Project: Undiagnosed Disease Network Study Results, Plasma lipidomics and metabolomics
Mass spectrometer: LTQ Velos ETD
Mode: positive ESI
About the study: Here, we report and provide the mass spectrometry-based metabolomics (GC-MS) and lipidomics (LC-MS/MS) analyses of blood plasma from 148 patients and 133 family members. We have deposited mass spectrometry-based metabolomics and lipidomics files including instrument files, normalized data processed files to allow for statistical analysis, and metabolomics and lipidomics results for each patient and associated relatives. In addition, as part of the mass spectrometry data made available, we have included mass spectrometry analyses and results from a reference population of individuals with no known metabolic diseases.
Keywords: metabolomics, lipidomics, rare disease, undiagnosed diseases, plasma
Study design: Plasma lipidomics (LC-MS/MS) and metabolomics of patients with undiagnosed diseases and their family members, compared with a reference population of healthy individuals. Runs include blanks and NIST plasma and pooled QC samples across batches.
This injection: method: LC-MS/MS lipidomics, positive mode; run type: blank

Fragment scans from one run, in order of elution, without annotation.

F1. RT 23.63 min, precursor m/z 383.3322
383.3270/100.0
365.2424/14.7
327.0728/6.6
323.1634/3.6
253.1498/2.7
295.1506/2.3
325.2408/1.6
163.2020/1.6
157.0694/1.6
309.1353/1.5
337.1880/1.5
347.1648/1.3
247.2233/1.3
123.0299/1.2
239.1924/1.2
183.1467/1.0
311.2880/1.0
251.1726/0.9
281.1801/0.9
137.1008/0.9
225.1533/0.9
366.1567/0.8

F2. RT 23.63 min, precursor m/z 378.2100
99.0441/100.0
97.0648/62.3
318.0143/60.0
115.0756/51.0
337.1369/50.2
360.2565/50.0
123.0815/47.0
360.2940/44.0
258.0004/41.6
360.1615/40.0
334.0058/35.4
313.1034/34.2
145.1258/34.0
122.1583/33.9
117.9247/29.8

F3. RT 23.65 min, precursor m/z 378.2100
360.3055/100.0
361.2119/91.0
318.2015/47.4
99.0707/39.1
157.2029/26.3
343.2350/21.4
248.1877/19.6
195.1354/18.5
334.3255/17.9
115.0556/17.7
97.0947/16.6
319.1352/16.2
342.2553/15.7
123.0490/14.0
113.0491/13.5
111.1389/12.5
336.2875/11.4
320.1002/10.5
317.2796/9.9
333.3376/9.5
159.1587/9.5
293.0070/9.1

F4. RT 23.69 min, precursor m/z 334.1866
317.1865/100.0
316.2112/76.4
215.1422/46.9
299.0072/22.8
101.0781/22.2
99.1069/19.9
169.1215/19.4
274.3015/18.1
271.0233/17.8
157.1124/16.1
109.1266/15.9
149.0458/13.2
306.2679/13.2
115.0626/12.7
202.1593/11.8
122.9415/11.6
113.1163/11.5
171.1360/11.2
141.1003/10.7
111.0844/10.2
131.0388/9.6
293.0223/8.9

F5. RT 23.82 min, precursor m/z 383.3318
365.2730/100.0
327.0594/48.0
323.1344/25.3
253.1474/17.3
295.1315/14.3
163.1626/10.0
157.0860/9.9
325.1977/8.7
239.1196/8.3
347.1971/8.2
247.2535/8.2
309.0894/7.9
211.1237/7.8
137.0526/7.6
123.0545/7.4
337.2930/7.4
311.2567/6.8
183.1458/6.5
209.1541/6.4
271.2162/5.9
109.0801/5.8
251.2680/5.7

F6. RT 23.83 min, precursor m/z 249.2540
132.1381/100.0
118.1367/28.3
231.1723/15.1
203.1675/3.1
189.1116/3.0

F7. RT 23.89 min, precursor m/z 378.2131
99.0441/100.0
97.0649/80.7
141.0913/71.4
360.2502/63.2
115.0755/55.4
360.1159/52.7
257.9989/52.2
123.0816/50.9
104.0665/39.9
117.0522/33.0
360.1827/32.8
261.8831/30.7

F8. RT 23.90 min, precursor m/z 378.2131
360.2925/100.0
361.1989/69.9
343.1970/36.7
99.0645/27.1
318.1855/25.1
157.1125/19.0
123.1247/18.7
113.1471/14.1
334.3444/14.1
320.3147/12.9
195.1615/12.9
115.1462/12.2
111.0523/12.1
248.1463/11.4
342.2602/11.0
319.1961/10.4
166.9358/9.1
266.2550/9.0
292.9589/8.9
100.9919/7.9
141.1385/7.2
350.3957/6.2

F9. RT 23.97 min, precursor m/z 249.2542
132.1358/100.0
118.1026/29.1
231.1454/15.2
189.1543/3.7

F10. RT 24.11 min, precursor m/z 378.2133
99.0444/100.0
113.0599/81.9
360.1129/71.4
97.0649/70.2
276.0066/67.2
123.0802/66.4
101.0595/62.2
123.1169/60.9
103.0580/53.1
318.2138/53.0
318.1432/52.6
109.1021/51.6
339.9185/48.4
360.2466/48.3
360.2119/46.7
148.9387/42.6
165.0119/37.6

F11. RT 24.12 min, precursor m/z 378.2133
360.3210/100.0
361.2223/73.3
318.2052/36.0
99.0535/29.7
343.2635/20.4
157.0920/19.4
115.0577/18.2
111.1096/14.7
248.2319/14.4
141.1035/14.4
195.2267/12.7
319.1372/11.0
341.7257/8.8
333.9438/8.2
290.2474/7.5
190.9359/7.2
336.2203/7.2
332.3669/7.1
316.3727/6.4
289.3451/6.4
159.0484/6.4
317.2402/6.1

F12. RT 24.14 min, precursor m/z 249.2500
132.1060/100.0
118.1390/28.5
231.1022/17.2
189.1460/3.2
203.1753/3.2

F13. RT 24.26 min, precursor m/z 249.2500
132.1321/100.0
118.1368/28.9
231.1720/14.9

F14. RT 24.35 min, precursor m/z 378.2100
360.3018/100.0
361.2401/87.8
318.1351/36.5
157.1281/25.0
99.1166/24.0
343.1126/18.1
113.1341/15.2
334.3478/12.8
111.0686/12.4
123.1155/11.6
195.1150/11.2
109.1495/11.0
293.0164/10.2
327.2164/9.1
341.7027/8.8
139.0864/8.4
196.1580/7.7
333.2686/7.4
142.1837/6.7
248.1992/6.4
320.0977/6.3
332.1209/6.3

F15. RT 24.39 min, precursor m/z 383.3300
383.3324/100.0
365.2563/14.9
327.0950/5.3
323.2449/3.0
295.1262/2.3
253.1262/2.1
309.1910/1.5
157.0658/1.4
247.2321/1.3
239.1808/1.2
337.3376/1.2
137.1493/1.2
325.2025/1.1
209.0459/1.1
123.0848/1.1
281.2380/1.0
341.1459/1.0
366.2082/1.0
347.2580/0.9
269.2279/0.9
251.1069/0.9
339.2580/0.9

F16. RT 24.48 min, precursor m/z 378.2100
99.0439/100.0
97.0647/63.9
141.0914/54.2
360.1078/44.0
113.0606/42.3
195.1203/39.1
360.2671/38.9
111.0818/38.1
142.1007/36.9
243.9327/36.6
360.3444/35.7
277.1202/34.5
318.0229/33.6
300.9628/32.3
340.6999/31.8
247.7847/30.6
332.3823/30.0
251.8873/29.9
196.0431/28.1
332.2129/27.2

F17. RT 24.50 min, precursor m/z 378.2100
360.2467/100.0
361.2068/69.4
318.2259/36.4
343.2061/17.1
123.0163/16.5
248.1495/16.5
97.0557/16.0
359.3177/13.5
157.1146/13.0
101.0493/11.0
115.1297/11.0
342.0581/11.0
315.1957/9.9
319.2009/9.4
141.1686/9.2
332.3443/8.9
320.2589/8.9
113.0775/8.9
336.1654/8.8
316.2344/7.2
155.0542/6.7
139.1470/6.3

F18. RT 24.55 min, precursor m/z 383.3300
365.2357/100.0
327.0717/26.9
323.2142/21.2
253.0411/16.1
295.1344/15.9
311.3001/12.7
157.1102/11.5
337.3254/9.5
123.1419/8.7
325.2855/8.7
247.2155/8.4
163.1678/7.7
309.2425/7.5
239.2813/7.3
137.1126/7.1
211.0424/6.8
312.2983/6.7
366.2420/6.4
347.1820/6.4
237.2029/6.2
251.1696/5.7
209.0819/5.6

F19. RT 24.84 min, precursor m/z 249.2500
132.1239/100.0
118.1066/28.4
231.1276/10.9
203.1463/3.1

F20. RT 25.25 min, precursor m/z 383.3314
365.2931/100.0
327.1002/27.0
323.2252/24.1
295.1555/16.0
253.1588/12.3
123.0456/11.0
163.1966/10.5
157.1272/10.3
309.2033/9.1
347.1414/8.8
337.2677/8.5
137.0602/8.0
239.1888/7.5
355.3994/6.8
267.1086/6.2
325.2719/6.0
271.1879/5.8
339.2577/5.8
257.2105/5.8
251.2129/5.8
283.2956/5.7
213.1658/5.6

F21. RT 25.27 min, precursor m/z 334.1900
215.1284/100.0
334.1862/83.3
99.0439/22.2
104.9922/15.6
115.0754/13.9
97.0644/13.8
101.0599/12.8
169.0859/12.4
316.1837/12.4
241.2709/11.8
319.7176/6.7
213.0175/6.4
251.8692/6.1
148.1236/6.1
124.9817/5.4

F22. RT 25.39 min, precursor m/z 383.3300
383.3259/100.0
365.2658/12.8
327.0906/4.1
323.1730/3.0
253.1395/2.5
295.1549/2.0
157.1033/1.5
337.2243/1.4
247.2960/1.3
239.1316/1.2
309.1659/1.2
163.1238/1.1
325.1673/1.1
123.1347/1.1
137.0170/0.9
225.1577/0.9
347.2923/0.8
267.2022/0.8
281.2137/0.8
209.1497/0.8
237.1129/0.7
271.1127/0.7

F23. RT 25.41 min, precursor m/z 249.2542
132.1403/100.0
118.1405/28.5
231.1475/12.6
203.0913/3.3

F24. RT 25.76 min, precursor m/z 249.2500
132.1198/100.0
118.1097/27.6
231.1422/12.1

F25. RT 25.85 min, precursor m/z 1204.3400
429.0983/100.0
355.0880/84.7
430.1010/62.4
503.1326/58.9
431.1292/58.4
281.0499/48.8
505.1040/35.4
356.0352/32.4
504.1616/31.8
341.1176/30.0
1187.3374/25.0
357.0476/21.3
283.0959/15.7
342.0290/14.0
1186.2567/14.0
282.0166/13.8
298.9448/11.5
267.0699/11.0
325.0781/9.4
415.1057/7.8
326.9956/7.7
295.2177/7.1

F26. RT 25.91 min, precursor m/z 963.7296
291.2326/100.0
347.2590/12.6
165.1279/10.2
235.1701/8.0
292.2359/7.8
655.4948/4.5
329.2486/3.4
109.0650/3.0

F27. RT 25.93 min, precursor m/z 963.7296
655.5802/100.0
945.8148/24.1
291.2522/22.2
347.2570/14.2
946.8586/3.4

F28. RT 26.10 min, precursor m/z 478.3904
461.3049/100.0
460.4098/76.6
419.3654/30.1
418.2218/27.5
443.2635/19.0
421.2245/18.2
459.4578/16.3
420.2917/12.0
442.3003/11.9
393.2162/11.8
391.3003/11.5
415.1481/10.7
433.4146/9.2
437.2654/8.7
435.2495/8.6
417.3249/8.1
347.1293/8.0
377.2534/7.4
307.2596/7.3
404.2893/6.2
434.2517/6.1
398.0810/5.5

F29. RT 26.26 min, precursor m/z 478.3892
478.3856/100.0
461.3104/69.9
460.3969/48.2
419.3228/19.1
443.2292/17.7
418.3317/17.0
459.4745/16.7
421.2960/10.5
469.5711/8.2
393.2437/7.9
433.2681/7.2
391.2148/7.0
417.4573/6.9
435.3174/6.8
420.2964/6.8
415.2294/5.8
416.3404/5.1
437.2751/4.8
379.3138/4.6
347.1330/4.5
390.3419/4.4
398.4024/4.1

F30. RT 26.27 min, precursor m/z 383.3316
365.3232/100.0
327.1269/40.5
323.1848/23.3
253.1862/19.2
247.2181/15.2
295.1694/11.7
157.1444/11.0
163.0937/10.9
325.1979/10.3
347.3195/9.5
337.3001/8.8
341.2859/8.5
366.3156/8.4
137.1624/8.1
281.2796/7.8
309.1687/7.7
355.3399/6.8
239.3026/6.8
211.0822/6.7
123.0758/6.5
267.1852/6.1
251.1685/6.0

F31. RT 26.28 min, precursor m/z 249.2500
132.1430/100.0
118.1361/27.4
231.1479/11.0

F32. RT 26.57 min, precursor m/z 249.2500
132.1391/100.0
118.1260/27.9
231.1766/10.8

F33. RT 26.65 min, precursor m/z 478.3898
478.3864/100.0
461.2805/86.7
460.3661/66.0
418.3394/26.2
419.2635/23.0
443.3442/20.5
421.2228/12.3
459.3540/11.1
433.3986/10.0
442.3814/9.7
420.1833/9.5
393.2910/9.3
391.2914/7.8
401.3674/7.8
415.3376/7.5
470.0384/7.4
434.3352/6.9
435.3952/6.4
469.1820/6.2
379.0661/5.5
348.3604/5.4
404.3455/5.3

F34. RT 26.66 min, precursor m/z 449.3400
431.2590/100.0
389.1428/34.5
335.1897/22.5
432.2355/19.4
391.1974/18.2
290.1719/16.6
291.2501/15.5
413.3400/15.1
405.2615/13.4
239.1349/13.1
141.1879/12.2
403.3651/11.7
361.3368/10.5
407.3018/10.3
349.2246/9.8
390.2763/8.0
142.1171/8.0
414.2207/6.6
308.2987/6.3
123.1396/5.9
309.2868/5.6
440.2980/5.4

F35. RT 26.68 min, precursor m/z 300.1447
282.1844/100.0
283.1444/98.5
199.1554/35.7
200.1103/28.9
264.2170/13.6
240.2417/12.3
258.1300/12.3
265.1332/10.3
272.2774/8.3
259.0507/7.4
254.2022/6.8
239.1428/6.4
256.1904/5.4
241.2465/5.2
223.2325/4.7
123.1232/4.5
257.0956/4.5
169.0395/4.1
210.2165/4.1
244.2497/4.0
242.1294/3.9
225.2669/3.6

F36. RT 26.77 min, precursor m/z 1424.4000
429.0557/100.0
355.0280/78.5
503.1062/55.5
341.0279/25.4
1407.2112/12.1
325.0627/11.0
415.0926/9.7
1406.4293/6.4
369.1310/5.8
1364.0676/5.2
358.9406/5.1
1390.5515/5.0
326.9908/4.8
577.1596/4.7
1405.6094/3.8
651.2106/3.7
1372.2035/3.3
1339.5552/3.0

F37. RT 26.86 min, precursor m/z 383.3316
365.2610/100.0
327.0946/34.1
323.1545/25.0
253.1450/18.4
295.2143/14.7
157.1110/10.1
163.1442/8.9
239.1031/8.7
337.1573/8.7
123.0800/8.6
347.1856/8.1
341.2457/7.9
325.1228/7.3
271.1651/6.0
366.2237/6.0
355.2892/5.1
183.2125/5.1
209.2016/5.0
267.2262/4.9
136.9910/4.9
107.1349/4.9
211.1760/4.9

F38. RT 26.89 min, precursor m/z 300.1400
300.1367/100.0
283.2112/25.4
282.1487/23.5
198.9966/12.3
200.0542/10.7
254.2652/5.7
240.1604/5.2
264.1295/3.2
258.2146/2.7
241.1533/1.9
242.1438/1.8
255.1829/1.7
265.1805/1.6
268.3101/1.6
243.1796/1.4
272.2622/1.4
212.2087/1.2
123.1635/1.1
244.1393/1.1
237.1086/1.0
258.8975/1.0
225.1082/0.9

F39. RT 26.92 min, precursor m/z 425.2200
365.2476/100.0
407.2953/62.0
408.3082/23.9
406.3714/12.9
295.2465/12.1
337.2409/11.4
367.2146/11.1
383.2802/10.2
389.2805/9.1
379.3189/9.0
281.2087/8.7
351.2806/8.5
313.3024/7.6
237.1419/7.0
123.1346/6.6
239.1591/6.4
366.2526/6.2
209.1504/5.8
267.2717/5.5
369.2761/5.4
233.2717/5.2
363.3613/5.1

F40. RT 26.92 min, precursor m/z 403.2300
283.2641/100.0
284.2675/23.9
384.2290/9.9

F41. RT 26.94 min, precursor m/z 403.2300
283.2774/100.0
329.0919/51.1
385.2836/26.6
284.2778/26.2
343.0607/8.4
384.3424/7.7
361.2352/6.3
386.2503/4.7
367.3596/4.5
345.2070/3.6
273.1527/3.1
359.1105/3.0

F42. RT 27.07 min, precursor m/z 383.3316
383.3339/100.0
365.2617/12.9
327.0726/4.8
323.2017/2.3
253.1442/2.1
295.1593/1.8
247.2629/1.6
157.0988/1.4
163.2068/1.2
337.2106/1.2
347.2212/1.2
366.2147/1.2
239.1666/1.1
123.1094/1.1
325.2530/0.8
309.0945/0.8
271.2198/0.7
175.0995/0.7
267.0811/0.7
341.3294/0.7
185.1244/0.7
281.0870/0.6

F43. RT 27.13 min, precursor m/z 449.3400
431.2265/100.0
389.1686/36.9
335.1164/32.2
432.3201/25.1
391.1892/19.8
291.1945/19.2
413.2789/13.2
141.1587/11.3
239.1980/11.2
405.3333/11.0
403.3898/10.8
290.2739/10.5
361.2930/10.4
142.1496/10.0
369.3801/8.9
99.1238/6.7
387.3387/6.1
407.2807/6.1
299.1930/6.1
343.3146/6.0
309.2085/6.0
289.1825/5.7

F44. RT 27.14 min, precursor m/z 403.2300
283.2640/100.0
284.2675/24.7
384.2293/10.1
385.2321/3.6

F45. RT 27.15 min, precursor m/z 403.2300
283.2980/100.0
329.1155/62.6
284.2759/29.3
385.3040/25.7
384.4077/10.5
386.2610/7.1
343.2722/6.3
357.4242/4.2
273.1710/3.9
367.3866/3.2
361.3377/3.1

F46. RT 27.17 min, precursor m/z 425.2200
365.1909/100.0
407.3370/68.7
408.4320/23.1
367.1514/13.6
406.4698/13.6
295.2141/12.5
337.2260/11.1
381.2810/10.4
237.1035/10.2
239.1008/8.6
267.2213/8.3
351.2570/8.0
366.1040/7.6
383.3657/7.0
363.2541/6.7
123.1165/6.6
281.2318/6.2
389.3021/6.0
293.1878/5.5
311.1849/5.3
323.3258/5.0
379.4240/5.0

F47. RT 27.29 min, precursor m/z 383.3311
365.3413/100.0
327.1402/32.3
323.3364/21.0
157.1028/12.2
253.1711/11.1
295.1255/9.3
366.2517/8.3
337.3206/7.9
239.2444/7.6
137.1656/7.2
225.1744/6.6
271.2805/6.2
325.1601/5.9
347.3480/5.6
123.1627/5.5
355.4120/5.2
341.3482/5.0
95.1181/4.9
243.1730/4.8
165.1469/4.8
267.2158/4.8
211.1274/4.6

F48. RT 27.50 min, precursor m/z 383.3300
365.2935/100.0
327.1299/35.4
323.3135/21.6
253.2787/13.6
325.3185/11.5
157.1829/10.5
295.1985/10.2
247.2728/10.0
366.3593/9.1
123.1095/7.9
239.2663/7.2
163.1588/7.1
271.2909/6.6
355.3555/6.1
337.3680/6.0
183.2042/5.8
341.2083/5.6
347.2180/5.4
251.1448/5.4
245.2055/5.1
281.2798/5.1
177.2041/5.1

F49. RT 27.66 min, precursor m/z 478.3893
461.3140/100.0
460.4247/76.3
419.2057/26.6
421.2328/21.2
418.2658/18.3
443.2915/16.2
420.1975/14.0
433.2506/11.8
442.3729/11.4
459.5509/10.5
391.2410/10.2
432.3286/9.1
123.0937/8.3
437.2855/7.9
393.2792/7.7
435.4225/7.4
398.4000/7.1
417.2989/7.1
415.3815/6.4
347.1783/6.0
394.1538/5.7
379.2744/5.6

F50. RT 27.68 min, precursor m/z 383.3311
365.3504/100.0
327.2200/32.7
323.2225/22.7
253.1998/13.8
247.3093/12.7
157.1829/12.4
295.1814/10.6
163.1936/9.6
364.6865/9.5
239.1993/8.9
271.2198/7.6
347.2561/6.5
366.3376/6.4
137.1028/5.7
341.3044/5.4
123.0650/5.4
183.2275/5.2
193.2408/4.9
337.3352/4.9
225.2572/4.7
245.1655/4.7
355.3984/4.6

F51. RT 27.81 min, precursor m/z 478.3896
478.3933/100.0
461.2757/70.6
460.3935/53.0
419.2816/19.9
418.3356/19.5
443.1967/15.1
421.1373/14.8
459.5254/13.7
420.2881/11.1
417.4489/9.5
442.2478/9.0
391.2892/8.2
435.2061/7.7
393.2096/7.6
414.9617/6.9
469.4286/6.3
365.2794/5.6
433.5106/5.3
434.3856/5.2
437.2757/5.1
416.3817/5.0
436.2314/4.6

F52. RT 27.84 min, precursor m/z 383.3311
365.3247/100.0
327.1394/31.5
323.1885/23.0
253.2580/14.2
157.0920/11.8
295.2368/11.5
123.0511/9.1
325.1598/8.9
239.1467/8.3
337.2175/7.3
366.3250/7.1
355.3649/6.2
137.0657/6.1
347.3168/6.1
309.1437/5.9
271.1696/5.5
251.1190/5.3
183.1943/5.3
257.2753/5.1
109.1359/4.9
341.2748/4.8
283.1616/4.7

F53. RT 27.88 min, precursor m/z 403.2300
283.2641/100.0
284.2674/22.1
384.2288/9.3
385.2322/3.4

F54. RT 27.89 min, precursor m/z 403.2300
283.3179/100.0
329.1524/63.0
284.2910/27.2
385.2827/25.7
384.3179/7.7
361.2517/7.1
343.2133/5.4
386.2693/5.3
367.3360/4.3
359.2935/3.5

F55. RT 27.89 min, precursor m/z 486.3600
361.8922/100.0
143.8750/93.6
217.1116/89.6
452.7938/82.9
467.2388/81.9
277.1193/81.3
109.0662/78.6
159.8131/78.6
465.9288/72.1
102.0784/65.9

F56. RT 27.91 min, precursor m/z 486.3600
399.3623/100.0
469.4011/59.0
468.2773/57.1
426.3537/16.5
428.2884/14.1
451.3622/10.2
450.2082/8.3
398.1654/7.9
401.1986/7.1
441.3878/5.3
442.2372/4.7
382.2891/4.6
360.2700/4.5
478.3306/4.2
444.2119/4.2
440.4165/4.1
429.3711/4.0
427.2408/4.0
477.5817/4.0
443.1852/3.9
315.3340/3.6
354.3869/3.5

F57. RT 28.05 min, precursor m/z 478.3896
461.3257/100.0
460.4152/81.7
419.3097/28.6
418.2834/27.3
443.2089/26.0
420.3274/23.8
421.3010/21.6
348.3330/13.1
393.3662/11.8
417.4005/11.5
436.3216/9.6
437.3049/9.3
442.1104/9.2
433.4179/8.4
341.3055/8.2
434.4087/7.8
432.4249/7.2
391.2507/7.2
435.2662/6.9
379.4056/6.5
365.2374/6.4
415.3196/6.2

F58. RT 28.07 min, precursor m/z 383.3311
365.2616/100.0
327.0734/25.3
323.2718/19.7
253.1867/14.4
157.0700/10.6
247.2811/9.6
163.1197/9.0
239.1874/8.1
337.1909/8.0
295.2426/7.8
347.2273/7.7
325.2177/7.0
123.0646/5.8
309.1722/5.8
271.2483/5.5
213.2097/5.4
225.1881/5.3
341.2646/5.2
177.1627/5.1
366.3795/5.0
191.2175/4.6
301.2114/4.5

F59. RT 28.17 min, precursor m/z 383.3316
365.2937/100.0
327.1688/28.3
323.1568/21.5
253.2755/15.2
295.1191/13.2
157.1210/10.9
247.2532/10.0
325.2303/8.8
347.3074/8.0
123.1084/7.6
366.1968/7.6
341.2842/6.9
337.1908/6.5
311.2603/5.5
251.2189/5.5
239.2960/5.3
281.2580/5.2
285.2860/5.1
223.1157/5.0
309.2433/4.9
301.3069/4.5
135.1301/4.5

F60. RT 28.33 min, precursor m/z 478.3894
461.2246/100.0
460.3415/80.0
418.3747/42.4
421.0516/29.7
419.2221/25.6
443.2770/24.3
420.1418/19.0
391.0781/12.6
442.5117/11.4
393.1361/11.0
435.1645/10.8
437.2357/10.1
417.4489/9.9
433.2070/9.2
348.1299/9.0
415.1569/7.8
404.3038/7.6
434.2556/7.5
394.1748/7.4
432.2381/6.8
320.0531/6.5
365.1947/6.3

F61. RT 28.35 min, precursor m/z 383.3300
365.3043/100.0
327.1687/28.5
323.2078/21.0
253.1886/14.7
247.2610/12.8
295.2488/10.5
325.1519/10.2
309.2403/10.2
157.0969/10.0
347.2302/9.5
163.1437/8.6
366.3376/8.2
341.2767/7.6
209.0099/7.1
271.1281/6.9
225.1490/6.3
123.0686/6.1
267.2069/6.0
81.0800/5.9
281.2328/5.9
337.3181/5.7
179.1086/5.6

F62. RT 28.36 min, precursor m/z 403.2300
283.2639/100.0
284.2674/21.3
384.2290/9.1
385.2349/3.1

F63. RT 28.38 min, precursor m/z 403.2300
283.3087/100.0
329.1640/37.2
284.2851/31.0
385.2960/24.0
384.4218/6.8
343.1419/5.8
386.2488/5.4
361.3083/4.8
345.2165/3.8
